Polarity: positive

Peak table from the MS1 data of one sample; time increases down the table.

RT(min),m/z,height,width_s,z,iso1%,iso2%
7.37,171.159,5.1e0,5,-,-,-
7.37,243.884,4.1e0,4,-,-,-
7.39,142.972,6.1e0,4,-,-,-
7.40,112.980,6.1e0,4,-,-,-
7.40,213.156,2.0e0,3,-,-,-
7.40,119.962,2.0e0,5,-,-,-
7.41,208.941,5.1e0,2,-,-,-
7.41,131.964,5.1e0,6,-,-,-
7.41,109.024,3.0e0,3,-,-,-
7.42,112.014,3.1e1,5,-,-,-
7.42,111.526,1.1e1,4,-,-,-
7.42,115.967,1.9e1,8,-,-,-
7.43,241.883,1.3e1,2,-,-,-
7.43,114.971,1.2e1,7,-,-,-
7.44,187.970,6.1e0,4,-,-,-
7.44,139.025,4.1e0,5,-,-,-
7.45,137.994,6.9e0,4,-,-,-
7.46,171.998,1.5e1,3,-,-,-
7.46,143.962,1.1e1,6,-,-,-
7.46,126.959,5.1e0,3,-,-,-
7.48,156.964,1.1e1,8,-,-,-
7.48,453.809,5.1e0,3,-,-,-
7.48,204.968,4.1e0,4,-,-,-
7.48,234.945,2.0e0,4,-,-,-
7.48,112.017,3.4e1,22,-,-,-
7.48,100.509,2.2e1,9,-,-,-
7.48,165.130,2.2e1,3,-,-,-
7.48,105.070,4.1e0,3,-,-,-
7.48,102.135,2.0e0,4,-,-,-
7.49,111.520,1.2e1,3,-,-,-
7.49,112.515,7.1e0,12,-,-,-
7.49,147.936,2.0e0,5,-,-,-
7.50,101.509,3.0e0,4,-,-,-
7.51,115.964,1.8e1,3,-,-,-
7.52,154.995,2.0e1,4,-,-,-
7.52,153.129,2.0e0,4,-,-,-
7.53,101.011,5.1e0,12,-,-,-
7.53,147.967,3.0e0,11,-,-,-
7.53,159.122,1.4e1,2,-,-,-
7.53,143.968,1.0e1,4,-,-,-
7.53,111.515,9.1e0,5,-,-,-
7.54,107.085,3.0e0,5,-,-,-
7.55,880.266,3.0e0,5,-,-,-
7.56,167.150,8.1e0,4,-,-,-
7.56,366.999,6.1e0,3,-,-,-
7.56,171.101,4.1e0,5,-,-,-
7.56,507.358,4.1e0,4,-,-,-
7.57,285.059,5.1e0,5,-,-,-
7.57,487.096,3.0e0,3,-,-,-
7.58,716.416,1.3e1,5,-,-,-
7.59,145.930,1.2e1,6,-,-,-
7.59,158.007,9.5e0,6,-,-,-
7.59,147.117,9.1e0,4,-,-,-
7.59,113.020,5.1e0,5,-,-,-
7.59,139.993,1.5e1,5,-,-,-
7.59,159.118,1.5e1,3,-,-,-
7.59,593.249,3.0e0,3,-,-,-
7.61,141.963,3.5e1,5,1,14,-
7.61,111.984,1.9e1,7,-,-,-
7.61,121.099,5.1e0,3,-,-,-
7.61,243.887,3.0e0,3,-,-,-
7.62,112.521,6.1e0,6,-,-,-
7.63,353.239,2.6e1,4,-,-,-
7.63,140.996,9.6e0,8,-,-,-
7.63,111.519,9.1e0,3,-,-,-
7.63,165.129,9.1e0,6,-,-,-
7.63,151.112,5.1e0,4,-,-,-
7.63,293.211,3.0e0,5,-,-,-
7.64,121.102,1.2e1,5,-,-,-
7.64,138.987,4.1e0,3,-,-,-
7.64,140.002,7.1e0,4,-,-,-
7.64,137.992,7.1e0,6,-,-,-
7.65,180.154,2.5e1,5,-,-,-
7.65,137.131,2.0e1,5,-,-,-
7.65,273.086,1.5e1,4,-,-,-
7.65,119.090,1.3e1,4,-,-,-
7.66,271.090,3.7e1,5,-,-,-
7.66,268.082,1.8e1,6,-,-,-
7.66,105.074,6.1e0,5,-,-,-
7.66,564.184,3.0e0,3,-,-,-
7.67,171.995,1.6e1,7,-,-,-
7.67,133.100,1.3e1,2,-,-,-
7.67,123.079,8.9e0,3,-,-,-
7.67,167.149,6.1e0,4,-,-,-
7.67,127.968,4.1e0,7,-,-,-
7.67,125.096,3.0e0,4,-,-,-
7.67,185.996,2.0e0,5,-,-,-
7.68,126.954,6.1e0,4,-,-,-
7.68,101.505,2.0e0,3,-,-,-
7.69,201.013,3.0e0,3,-,-,-
7.70,143.963,1.0e1,5,-,-,-
7.70,113.014,5.1e0,6,-,-,-
7.70,250.062,3.0e0,4,-,-,-
7.70,172.985,2.0e0,4,-,-,-
7.70,141.000,8.1e0,4,-,-,-
7.70,101.070,5.1e0,7,-,-,-
7.70,538.163,2.0e0,4,-,-,-
7.71,165.989,6.1e0,3,-,-,-
7.74,111.987,2.2e1,6,-,-,-
7.75,137.986,9.9e0,4,-,-,-
7.75,114.965,9.1e0,5,-,-,-
7.75,101.006,2.0e0,5,-,-,-
7.76,267.114,6.1e0,5,-,-,-
7.76,110.521,5.9e0,5,-,-,-
7.78,100.012,7.8e0,12,-,-,-
7.78,117.961,7.1e0,6,-,-,-
7.78,131.975,6.1e0,5,-,-,-
7.79,110.022,2.0e1,3,-,-,-
7.79,111.523,1.3e1,5,-,-,-
7.80,142.964,4.2e0,5,-,-,-
7.80,167.988,4.1e0,3,-,-,-
7.81,111.985,2.1e1,9,-,-,-
7.81,113.018,9.1e0,7,-,-,-
7.81,115.969,1.9e1,4,-,-,-
7.82,163.994,4.1e0,4,-,-,-
7.83,149.964,5.1e0,5,-,-,-
7.83,127.974,5.1e0,4,-,-,-
7.83,293.210,3.0e0,4,-,-,-
7.83,149.035,3.0e0,7,-,-,-
7.85,171.997,1.2e1,11,-,-,-
7.86,241.895,1.5e1,4,-,-,-
7.86,111.520,1.2e1,20,-,-,-
7.86,568.319,1.2e1,4,-,-,-
7.87,110.022,2.6e1,3,-,-,-
7.87,115.964,1.5e1,6,-,-,-
7.89,639.253,1.8e1,6,-,-,-
7.89,112.522,1.0e1,4,-,-,-
7.89,602.352,1.0e1,6,-,-,-
7.89,117.936,9.1e0,7,-,-,-
7.89,144.984,5.1e0,4,-,-,-
7.90,301.255,3.1e1,6,-,-,-
7.90,139.991,1.8e1,13,-,-,-
7.90,117.964,5.1e0,3,-,-,-
7.90,110.520,4.1e0,6,-,-,-
7.91,114.974,1.3e1,7,-,-,-
7.91,607.303,7.1e0,3,-,-,-
7.92,565.296,4.1e0,8,-,-,-
7.93,138.981,4.1e0,3,-,-,-
7.94,638.244,2.8e1,10,-,-,-
7.98,139.991,1.7e1,4,-,-,-
7.98,112.961,1.6e1,5,-,-,-
7.98,242.883,3.0e0,5,-,-,-
7.99,115.969,2.3e1,10,-,-,-
7.99,159.961,1.1e1,4,-,-,-
8.00,283.242,1.6e1,4,-,-,-
8.00,101.509,6.1e0,4,-,-,-
8.02,111.524,1.4e1,6,-,-,-
8.02,127.969,4.1e0,6,-,-,-
8.02,109.016,2.0e0,4,-,-,-
8.02,303.888,1.3e1,4,-,-,-
8.02,126.962,1.0e1,10,-,-,-
8.04,169.979,1.5e1,6,-,-,-
8.04,208.948,6.1e0,4,-,-,-
8.05,111.986,2.2e1,4,-,-,-
8.08,111.982,2.2e1,5,-,-,-
8.08,112.965,1.3e1,6,-,-,-
8.08,241.887,1.5e1,7,-,-,-
8.09,159.969,1.6e1,8,-,-,-
8.10,110.018,3.2e1,6,-,-,-
8.10,145.934,1.6e1,5,-,-,-
8.10,143.966,8.1e0,3,-,-,-
8.10,143.045,6.1e0,5,-,-,-
8.11,137.990,7.1e0,3,-,-,-
8.11,102.507,3.3e0,6,-,-,-
8.12,158.005,1.7e1,6,-,-,-
8.12,149.963,8.1e0,5,-,-,-
8.12,449.276,3.0e0,3,-,-,-
8.13,193.164,3.0e0,5,-,-,-
8.13,142.964,7.1e0,4,-,-,-
8.14,158.001,1.3e1,5,-,-,-
8.15,115.965,2.2e1,7,-,-,-
8.15,140.995,6.0e0,4,-,-,-
8.16,130.015,1.2e1,6,-,-,-
8.16,127.967,6.1e0,4,-,-,-
8.17,117.955,1.1e1,3,-,-,-
8.19,112.522,6.5e0,3,-,-,-
8.19,156.969,1.4e1,5,-,-,-
8.19,143.957,6.1e0,6,-,-,-
8.20,171.996,1.3e1,5,-,-,-
8.20,176.974,4.1e0,7,-,-,-
8.20,102.089,4.1e0,4,-,-,-
8.21,126.968,7.1e0,4,-,-,-
8.23,314.913,2.0e0,3,-,-,-
8.24,201.012,8.1e0,10,-,-,-
8.24,129.946,5.1e0,4,-,-,-
8.24,158.003,1.3e1,2,-,-,-
8.24,144.983,8.1e0,4,-,-,-
8.24,229.194,7.1e0,6,-,-,-
8.24,138.981,5.1e0,5,-,-,-
8.25,115.967,1.8e1,5,-,-,-
8.27,130.006,5.1e0,4,-,-,-
8.27,249.042,2.0e0,5,-,-,-
8.29,115.970,1.5e1,7,-,-,-
8.29,149.951,6.1e0,4,-,-,-
8.29,112.519,6.1e0,3,-,-,-
8.30,124.956,4.1e0,3,-,-,-
8.31,211.171,7.1e0,3,-,-,-
8.31,102.016,4.6e0,6,-,-,-
8.31,114.073,3.0e0,2,-,-,-
8.32,110.020,3.1e1,5,-,-,-
